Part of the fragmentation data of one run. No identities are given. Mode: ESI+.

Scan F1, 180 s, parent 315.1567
89.0613=7 133.0860=11 144.0776=20 196.0887=7 205.0874=9 251.0797=8 291.0640=5 293.1457=27 293.1918=5 315.1552=100

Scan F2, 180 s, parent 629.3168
498.1017=2 569.3146=15 570.3188=7 571.3151=2 627.3188=100 629.3187=23

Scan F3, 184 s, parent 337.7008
89.0618=100 133.0877=41 144.0737=23 145.0737=23 177.1156=22 210.1210=28 251.0802=23 252.0933=24 315.6569=21 316.1507=26

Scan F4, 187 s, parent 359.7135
89.0599=100 133.0862=49 144.0782=40 166.0924=51 177.1096=57 188.1029=53 210.1140=37 232.1298=41 254.1425=26 351.1997=57

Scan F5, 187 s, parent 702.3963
133.0860=2 177.1126=2 698.4477=2 699.4483=2 702.3981=100

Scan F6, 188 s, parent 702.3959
142.0751=4 481.2652=4 497.1577=4 603.8369=3 639.1838=3 661.2985=4 683.7291=4 699.4505=3 700.5958=5 702.3993=100

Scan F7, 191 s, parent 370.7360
80.0553=17 89.0597=100 102.0706=11 133.0853=79 155.0987=13 166.0927=32 177.1139=45 221.1384=18 283.1768=10 369.1840=11

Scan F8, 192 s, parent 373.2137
89.0601=100 133.0872=39 144.0773=17 166.0891=21 175.0989=11 177.1135=27 178.1154=13 188.1029=38 209.0271=14 352.9442=11

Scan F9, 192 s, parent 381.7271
89.0613=68 133.0822=50 144.0779=35 166.0886=91 177.1092=27 188.1039=100 232.1294=22 247.0922=24 251.0684=23 373.2090=55

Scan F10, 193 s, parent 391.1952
89.0613=16 102.0694=7 120.0778=6 133.0878=17 155.1024=7 177.1126=35 213.0336=7 369.9540=8 389.1914=6 391.1958=100

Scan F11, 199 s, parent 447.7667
89.0609=69 133.0856=100 144.0754=32 166.0884=27 177.1134=34 188.1020=22 221.1421=22 232.1313=33 436.7786=18 439.2556=52

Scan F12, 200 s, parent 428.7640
80.0549=14 89.0600=93 102.0665=19 124.0815=17 133.0859=100 146.0944=11 155.1004=23 177.1130=33 199.1259=24 221.1379=19

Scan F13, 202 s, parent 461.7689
89.0604=100 124.0804=9 133.0860=73 144.0775=28 155.1027=10 166.0905=32 177.1134=20 188.1016=14 221.1361=17 232.1300=11

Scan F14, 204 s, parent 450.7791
87.0428=12 89.0611=94 102.0680=21 133.0850=100 155.0995=50 177.1130=37 203.0680=12 221.1378=50 309.1857=13 393.2060=17

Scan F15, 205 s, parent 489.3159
89.0600=100 133.0852=95 166.0897=31 177.1138=66 210.1197=45 232.1301=41 254.1463=32 472.2835=33 480.8096=46 483.2770=76

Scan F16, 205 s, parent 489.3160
89.0606=68 133.0857=100 177.1127=43 188.1013=27 193.0486=26 210.1205=20 237.0749=18 276.1618=21 480.7959=22 483.2741=51

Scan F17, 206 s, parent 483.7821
87.0454=18 89.0605=100 133.0853=83 144.0755=19 166.0900=17 177.1127=43 210.1159=23 221.1371=29 254.1434=15 265.1644=13

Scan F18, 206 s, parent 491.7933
89.0601=100 133.0858=50 144.0777=20 166.0929=21 177.1126=40 193.0497=58 210.1176=30 475.2194=27 483.2826=30 483.7796=21

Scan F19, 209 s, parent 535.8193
89.0609=94 133.0861=95 177.1138=62 188.1024=49 193.0491=42 232.1293=32 524.8320=29 527.3067=100 527.8057=45 535.8140=62

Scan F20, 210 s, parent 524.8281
87.0458=25 89.0610=100 103.0374=18 133.0868=81 166.0941=18 177.1141=37 199.1320=18 210.1186=15 221.1363=20 523.2725=25

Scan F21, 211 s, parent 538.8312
80.0561=15 89.0603=100 117.0910=13 124.0799=12 133.0861=98 155.0967=12 168.1058=15 177.1121=96 199.1262=20 221.1382=37

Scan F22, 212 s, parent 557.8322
89.0604=83 133.0856=88 177.1125=41 276.1562=21 547.3483=30 549.3219=64 550.3217=24 555.3495=21 555.8593=19 557.8324=100

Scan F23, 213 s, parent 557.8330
89.0609=100 133.0854=89 166.0924=21 177.1110=61 188.1008=25 199.1276=41 221.1374=57 546.8419=23 549.3179=53 557.8308=35

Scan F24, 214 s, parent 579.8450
89.0611=78 133.0862=99 177.1124=60 193.0485=39 221.1361=21 568.8568=30 571.3315=29 571.8361=43 577.3621=17 579.8480=100

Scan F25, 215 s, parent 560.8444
87.0434=13 89.0610=100 90.0617=10 133.0860=67 155.0998=22 177.1121=61 193.0464=14 199.1246=28 221.1387=39 243.1519=14

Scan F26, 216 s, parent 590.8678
89.0601=87 102.0667=12 133.0861=100 144.0787=14 177.1119=82 221.1391=29 232.1310=22 265.1664=12 589.3156=29 590.8663=14

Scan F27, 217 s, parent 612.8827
89.0600=52 117.0901=11 133.0854=100 177.1134=52 199.1264=14 210.1140=14 232.1311=15 243.1514=14 611.3332=28 612.8820=23

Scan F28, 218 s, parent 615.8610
89.0611=77 117.0922=16 133.0854=100 166.0927=19 177.1118=50 210.1176=19 221.1377=35 254.1503=23 309.1892=16 612.8762=21

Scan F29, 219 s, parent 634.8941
89.0595=90 133.0860=100 134.0895=14 166.0892=15 177.1115=60 188.1052=21 210.1174=34 221.1389=23 232.1311=23 633.3498=34

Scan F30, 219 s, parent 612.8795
89.0613=73 133.0863=100 166.0946=11 177.1117=71 189.1317=11 219.0217=12 221.1380=13 243.1509=21 287.1430=11 590.8707=12

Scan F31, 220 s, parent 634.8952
87.0465=14 89.0600=100 133.0854=85 146.0935=19 177.1088=16 208.1405=15 221.1359=14 232.1326=17 633.3418=15 634.8956=26

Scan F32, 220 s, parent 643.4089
87.0454=28 89.0609=100 133.0859=93 166.0911=19 177.1117=53 634.8851=62 635.3925=50 637.3619=31 637.8693=24 643.4065=81

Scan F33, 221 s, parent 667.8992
89.0594=58 133.0873=62 177.1129=51 193.0525=45 221.1384=24 659.8927=23 660.3821=23 665.4204=56 665.9238=19 667.8959=100

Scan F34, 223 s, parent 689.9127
89.0603=93 133.0856=50 144.0778=15 177.1107=38 678.9214=33 679.4254=20 679.9263=14 687.4417=37 687.9498=17 689.9156=100

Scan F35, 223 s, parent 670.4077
89.0603=59 90.0630=16 133.0853=100 177.1115=98 217.1381=15 221.1398=44 243.1508=15 667.8839=16 668.4085=15 668.8934=16

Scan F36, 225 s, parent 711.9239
89.0599=83 133.0878=96 144.0768=21 177.1137=25 419.2257=16 700.9318=54 703.9153=17 709.4425=74 709.9565=29 711.9258=100

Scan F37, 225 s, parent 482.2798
80.0560=25 89.0611=100 124.0803=28 133.0857=87 144.0788=27 146.1020=21 166.0909=25 177.1119=69 199.1305=21 254.1453=30

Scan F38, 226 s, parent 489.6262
89.0616=78 102.0681=42 133.0860=90 146.0950=23 166.0959=36 177.1108=100 188.1034=39 199.1236=30 221.1332=40 243.1530=34

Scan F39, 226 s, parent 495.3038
89.0599=100 133.0873=92 166.0912=38 177.1126=75 188.1035=67 210.1144=44 221.1428=27 396.3278=26 414.3399=25 479.2519=28

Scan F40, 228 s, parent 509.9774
89.0599=84 133.0871=100 144.0780=34 166.0910=60 177.1126=72 188.1038=82 221.1379=32 232.1297=29 243.1479=30 254.1426=46

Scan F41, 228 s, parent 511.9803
89.0603=100 124.0811=17 133.0871=59 175.0959=14 177.1117=86 199.1257=23 215.1273=42 221.1353=18 243.1504=18 497.2971=19

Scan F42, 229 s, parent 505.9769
89.0607=100 90.0636=14 102.0681=31 124.0770=21 133.0860=96 146.0934=20 155.0990=25 177.0894=13 177.1132=50 221.1387=15

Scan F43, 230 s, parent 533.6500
87.0460=22 89.0612=56 102.0671=19 124.0834=18 133.0864=100 134.0889=17 166.0896=23 177.1104=36 188.1048=17 219.1180=17

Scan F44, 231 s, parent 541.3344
89.0600=92 102.0660=25 133.0861=100 146.0956=16 175.0907=16 177.1123=50 199.1262=39 221.1407=53 243.1417=17 254.1423=18

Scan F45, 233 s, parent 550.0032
80.0550=35 89.0619=87 102.0684=25 124.0828=32 133.0860=100 146.0906=22 155.1007=35 177.1141=60 199.1151=26 221.1410=52

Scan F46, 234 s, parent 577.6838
87.0463=15 89.0611=71 133.0872=100 146.0956=32 155.0984=22 177.1168=31 199.1281=25 232.1337=14 254.1435=14 397.2547=13

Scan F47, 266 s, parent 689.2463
127.0364=11 248.9660=13 281.0061=10 298.1732=14 327.7731=13 347.1374=10 436.9430=11 463.2664=11 493.2952=10 689.2455=100

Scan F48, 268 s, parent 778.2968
87.0436=22 146.0833=24 388.1047=20 474.8792=25 521.2167=22 546.1122=27 596.0486=30 676.3986=20 680.4567=25 778.2944=100

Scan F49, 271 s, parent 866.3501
147.1140=17 196.1171=15 207.0508=14 326.1109=19 379.1574=16 463.7489=14 650.8959=15 785.1273=20 857.8133=23 866.3541=100

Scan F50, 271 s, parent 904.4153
385.0904=78 386.0919=19 411.1204=16 429.1276=26 473.1376=19 517.1633=15 681.8843=15 887.2574=15 894.1342=16 904.4224=100

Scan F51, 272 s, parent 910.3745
89.0640=19 222.1526=19 307.2088=21 413.2499=17 619.3640=19 796.3972=18 872.5261=20 882.2659=22 907.4407=17 910.3794=100

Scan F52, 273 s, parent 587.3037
142.9520=13 244.9693=8 297.2442=8 373.1503=9 425.2672=9 525.2469=11 525.2855=9 585.2055=10 585.2451=10 587.3032=100

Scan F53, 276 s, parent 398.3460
109.0654=7 177.9704=9 201.0353=9 247.9263=9 309.0481=8 331.2155=8 359.2451=7 376.9901=13 379.3141=13 398.3430=100

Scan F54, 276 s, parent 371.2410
119.0370=8 135.1216=9 204.8858=8 227.1351=8 237.1472=13 251.0525=11 311.2069=8 343.7213=9 369.1886=12 371.2368=100

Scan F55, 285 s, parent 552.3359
146.0803=8 147.1148=8 215.1284=100 216.1255=9 347.2021=11 353.3069=9 357.2842=10 517.2896=13 535.3260=25 552.3381=14

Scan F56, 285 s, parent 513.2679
80.9469=6 236.9442=7 331.2216=7 383.7178=7 445.2090=10 455.1591=10 461.2075=15 462.2131=10 510.9134=7 513.2713=100

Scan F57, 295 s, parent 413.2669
107.0881=76 109.1034=69 146.1072=86 264.1322=69 271.2153=74 283.1394=83 335.2268=71 391.1440=100 411.2732=90 411.3019=79

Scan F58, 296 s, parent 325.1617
84.0811=10 98.9855=26 251.0079=12 257.1602=10 263.1637=8 263.2062=9 265.1444=17 265.9212=8 323.1613=30 325.1625=100

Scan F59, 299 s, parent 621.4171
243.9396=13 245.9371=19 247.9308=14 331.9565=17 413.9766=13 475.9948=16 477.9897=23 540.0036=42 558.0175=16 621.4177=100

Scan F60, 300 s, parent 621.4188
245.9366=24 287.9470=17 289.9438=27 393.9705=19 413.9773=18 475.9951=20 477.9903=19 540.0064=60 558.0133=19 621.4184=100

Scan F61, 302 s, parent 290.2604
111.1278=38 122.0848=60 159.0784=37 198.2181=41 231.1155=35 242.2449=100 244.2587=34 266.1367=32 270.2021=35 288.2522=64

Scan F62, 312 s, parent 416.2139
119.0854=100 120.0886=15 133.0642=5 135.0793=11 281.1347=4 391.1459=2 409.1575=3 416.2120=2

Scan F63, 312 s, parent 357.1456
189.0933=11 223.1704=9 267.2697=11 328.3028=10 332.1938=10 332.2982=10 333.1996=11 355.2127=11 355.2434=22 357.1444=100

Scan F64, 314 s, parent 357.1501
81.0712=6 149.1313=9 159.0522=9 203.1437=6 246.1057=7 261.2260=6 316.9551=9 332.2023=12 355.2569=6 357.1472=100

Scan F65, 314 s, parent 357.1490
123.1178=9 159.1102=11 160.0161=8 198.0687=13 239.1834=10 321.3057=9 332.1935=12 339.2360=9 352.2007=9 357.1488=100

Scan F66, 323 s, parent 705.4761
167.0845=17 203.1828=20 337.2486=34 339.2701=16 355.2602=47 356.2706=19 357.2787=100 358.2746=33 373.2771=18 375.2887=19

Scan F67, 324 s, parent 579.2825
123.1143=8 177.1146=11 199.1496=11 339.1973=15 423.1878=9 459.2282=21 460.2498=15 519.2645=19 521.2817=15 579.2805=100

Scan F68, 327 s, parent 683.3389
172.9536=9 353.1753=21 357.1453=100 358.1499=20 371.1633=63 389.1781=17 391.1674=18 621.2822=13 679.4577=9 681.3122=12

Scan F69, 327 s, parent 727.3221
133.1030=19 143.0833=16 225.1639=18 547.2415=18 607.2904=14 665.3199=15 667.3097=35 703.3069=16 725.3394=56 727.3178=100

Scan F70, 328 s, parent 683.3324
357.1493=100 358.1504=28 371.1643=49 372.1658=9 383.7733=7 389.1780=8 441.2242=11 681.3033=20 681.3504=12 683.3240=15

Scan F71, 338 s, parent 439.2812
283.1792=8 319.1936=21 352.2403=12 379.2048=16 394.3306=10 415.9542=10 417.0812=8 423.3154=9 437.1980=8 439.2762=100

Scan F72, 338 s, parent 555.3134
87.0442=11 133.0855=10 203.1292=11 257.1891=9 317.2147=7 319.2253=8 419.2285=7 435.2368=8 553.2461=9 555.3100=100

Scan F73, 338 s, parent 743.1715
89.0605=19 149.0247=37 193.0494=100 199.1700=17 325.2159=17 385.0943=43 577.1321=31 645.4944=18 649.4415=47 650.4541=19

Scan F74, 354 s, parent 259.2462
86.9247=3 90.0562=5 212.2397=19 213.2397=3 230.2469=100 231.2516=16 232.2501=3 240.2328=57 241.2413=9 259.2458=62

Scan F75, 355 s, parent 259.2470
90.0545=7 212.2376=13 213.2423=5 230.2482=100 231.2514=27 232.2560=6 240.2326=59 241.2379=11 242.2393=3 259.2458=70

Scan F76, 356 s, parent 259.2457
85.1043=3 212.2381=13 213.2392=3 230.2477=100 231.2525=17 240.2320=40 241.2330=11 259.2467=30

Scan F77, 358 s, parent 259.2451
86.0647=3 212.2374=6 230.2479=100 231.2538=17 240.2329=43 241.2339=11 259.2448=22

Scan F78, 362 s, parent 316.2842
81.0724=8 87.0461=7 228.1019=6 254.2484=100 255.1507=5 255.2159=5 270.2746=9 274.2768=5 282.2816=5 316.2803=12

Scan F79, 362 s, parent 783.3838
113.1355=13 177.1133=16 663.3235=20 688.5239=26 721.3803=20 723.3523=23 779.3829=24 780.3763=19 781.3965=76 783.3776=100

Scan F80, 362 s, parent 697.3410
173.1308=11 255.2084=15 397.2312=17 517.2869=22 577.2983=27 635.3470=12 637.3163=41 639.3331=12 695.3693=62 697.3464=100

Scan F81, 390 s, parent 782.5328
85.1032=2 89.0612=3 133.0855=3 221.1382=1 761.5458=1 778.5829=4 779.4089=1 779.5817=3 780.5450=2 782.5342=100

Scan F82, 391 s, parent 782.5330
89.0598=3 133.0876=4 232.1320=1 778.5803=4 779.4344=3 779.5569=2 779.5986=2 780.5378=4 782.5322=100

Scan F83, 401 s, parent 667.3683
87.0456=7 285.2648=8 487.2966=17 488.3006=7 547.3323=11 607.3444=13 608.3503=9 664.4716=9 665.3932=16 667.3671=100

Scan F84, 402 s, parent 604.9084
85.1009=43 89.0602=50 133.0859=70 144.0802=41 177.1068=54 318.2090=31 325.2853=43 596.4009=50 602.4355=31 604.9066=100

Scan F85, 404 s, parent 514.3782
89.0602=100 133.0872=73 177.1134=83 188.1056=47 210.1180=32 377.2166=48 414.7628=33 505.8644=53 506.3560=32 508.3469=41

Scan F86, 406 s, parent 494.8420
89.0604=95 133.0854=100 166.0896=27 177.1105=35 188.1043=36 210.1183=36 395.2229=43 436.2801=23 486.3290=42 493.3127=25

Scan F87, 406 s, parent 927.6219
133.0884=3 183.2096=3 685.3930=4 865.4562=5 923.5001=5 923.6738=9 924.5009=3 924.6722=11 925.4773=20 927.6212=100

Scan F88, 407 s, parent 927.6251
89.0605=4 133.0875=9 625.3669=5 685.3951=4 865.4653=4 923.6718=11 924.5098=4 924.6652=4 925.4754=37 927.6253=100

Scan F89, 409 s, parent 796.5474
89.0594=3 133.0849=2 255.2339=3 792.5939=4 793.4916=2 793.6017=2 796.5494=100

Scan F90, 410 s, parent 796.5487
255.2333=3 792.5921=5 793.4915=2 793.5962=2 794.4987=2 796.5466=100

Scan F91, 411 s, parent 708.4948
89.0597=1 255.2339=3 705.4480=2 708.4967=100

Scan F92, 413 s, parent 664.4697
255.2332=3 547.3232=2 607.3453=2 661.4203=2 664.4697=100

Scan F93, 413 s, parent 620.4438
245.9363=3 255.2313=5 289.9436=4 331.9544=3 393.9732=4 477.9908=2 540.0063=7 558.0179=3 617.3839=2 620.4425=100

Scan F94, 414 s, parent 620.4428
245.9352=3 246.9185=2 255.2312=3 331.9539=3 393.9679=4 413.9734=2 475.9966=3 540.0073=7 558.0209=3 620.4434=100

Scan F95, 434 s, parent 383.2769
121.0999=5 123.1138=9 203.1448=5 324.7794=5 363.2333=6 381.1808=7 381.2504=7 381.3016=5 381.3312=12 383.2758=100

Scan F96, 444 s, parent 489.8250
89.0611=34 133.0854=33 188.1048=10 221.1422=9 232.1264=12 373.2067=9 377.2184=11 478.8385=14 479.3320=11 489.8234=100

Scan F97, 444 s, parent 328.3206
89.0613=6 95.0867=6 97.0984=6 177.1184=6 287.7412=9 310.3086=18 312.3027=12 328.3239=100

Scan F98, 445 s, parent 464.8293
85.1016=44 89.0627=81 166.0966=41 177.1091=57 188.1030=100 210.1116=90 351.2058=63 351.7038=51 427.3434=71 462.4897=42

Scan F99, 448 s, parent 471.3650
81.0718=7 121.1036=9 193.1059=9 210.1956=7 215.1877=9 225.0603=7 235.9766=9 452.3256=7 469.3098=12 471.3607=100

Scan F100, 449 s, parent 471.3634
89.0652=11 134.0959=11 182.0370=8 275.2573=8 289.1610=7 456.1797=7 468.3495=9 468.3750=8 469.3122=100 471.3648=100

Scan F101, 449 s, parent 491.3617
89.0597=7 131.0875=6 155.1030=7 223.0013=6 237.2300=7 283.1894=11 283.2638=100 284.2692=33 354.1558=7 422.1102=6

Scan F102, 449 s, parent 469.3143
81.0652=2 89.0621=3 180.1787=2 221.1356=2 357.2569=2 393.3761=2 452.4034=2 456.1272=2 467.3378=3 469.3123=100

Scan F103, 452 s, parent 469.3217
89.0582=76 95.0897=90 97.1007=67 169.0634=93 181.0887=67 283.2507=69 362.2310=81 449.2182=83 450.3827=100 467.5389=98

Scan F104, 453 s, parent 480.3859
89.0595=11 133.0822=12 240.1825=6 253.1269=9 283.2632=100 284.2681=28 285.2723=7 463.3631=14 464.3644=14 477.3856=7

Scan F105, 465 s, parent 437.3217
98.9866=12 116.9938=3 135.1157=4 149.0996=6 151.0979=4 251.2373=5 311.2827=4 415.2020=3 423.3452=4 437.3240=100

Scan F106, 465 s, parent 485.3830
80.9501=8 117.0934=11 136.1004=9 153.9938=8 311.2976=10 469.3531=9 469.4384=8 482.3537=14 483.3107=9 485.3769=100

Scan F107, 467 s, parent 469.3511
101.0588=8 107.0882=6 121.0782=7 207.2049=6 319.2245=6 421.3450=9 466.3193=9 466.5304=20 467.5404=6 469.3489=100

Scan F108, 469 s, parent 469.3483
123.1198=5 179.1145=7 187.0356=9 452.4094=6 455.4024=5 466.3215=6 466.3586=7 467.3769=8 467.5452=6 469.3520=100

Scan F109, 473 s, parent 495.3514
87.0476=7 89.0585=10 95.0846=6 124.0818=7 133.0862=23 177.1109=16 199.1265=9 311.2942=100 312.2948=21 493.3423=7

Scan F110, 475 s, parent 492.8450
98.9870=5 133.0877=10 177.1116=28 195.1349=8 208.1266=6 221.1412=5 268.2767=6 311.2958=100 312.2982=16 488.4782=6

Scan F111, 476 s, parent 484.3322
115.1132=8 133.0891=13 177.1143=11 178.1202=6 188.1036=6 267.2697=6 310.3656=6 311.2953=100 312.2966=24 376.2061=6

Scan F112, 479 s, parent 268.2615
85.1011=37 109.1006=15 111.0568=16 171.0952=19 202.1086=31 244.9632=25 249.2547=17 251.1486=18 268.2608=100

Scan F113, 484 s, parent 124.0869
83.0604=7 124.0863=100

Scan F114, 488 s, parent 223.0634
109.1031=29 121.0618=20 149.1306=22 150.0277=28 160.9538=21 200.9746=28 205.1857=24 208.0316=22 209.0098=100 223.0608=56

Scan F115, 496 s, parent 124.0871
123.0923=19 123.7537=4 124.0381=4 124.0864=100

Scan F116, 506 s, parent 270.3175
82.0310=6 99.0432=6 152.1122=8 195.1349=4 270.3145=100

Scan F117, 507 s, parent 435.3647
98.9839=100 116.9911=13 124.0895=10 151.1523=12 154.0855=9 164.9811=9 184.1677=9 208.9192=8 232.9957=8 433.3611=14

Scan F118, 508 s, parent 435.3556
98.9848=100 116.9912=15 118.9979=6 194.9975=6 229.0053=12 267.1691=8 292.3036=7 419.3912=7 433.2972=30 433.4416=6

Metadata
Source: Homo sapiens
Acquired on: maXis
Preparation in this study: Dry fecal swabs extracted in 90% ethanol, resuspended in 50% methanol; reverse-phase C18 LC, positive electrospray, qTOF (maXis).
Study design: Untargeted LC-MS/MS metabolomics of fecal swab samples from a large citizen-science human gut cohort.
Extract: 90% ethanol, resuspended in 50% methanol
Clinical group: healthy
Material: feces
Study: AmericanGut3K dataset
Repository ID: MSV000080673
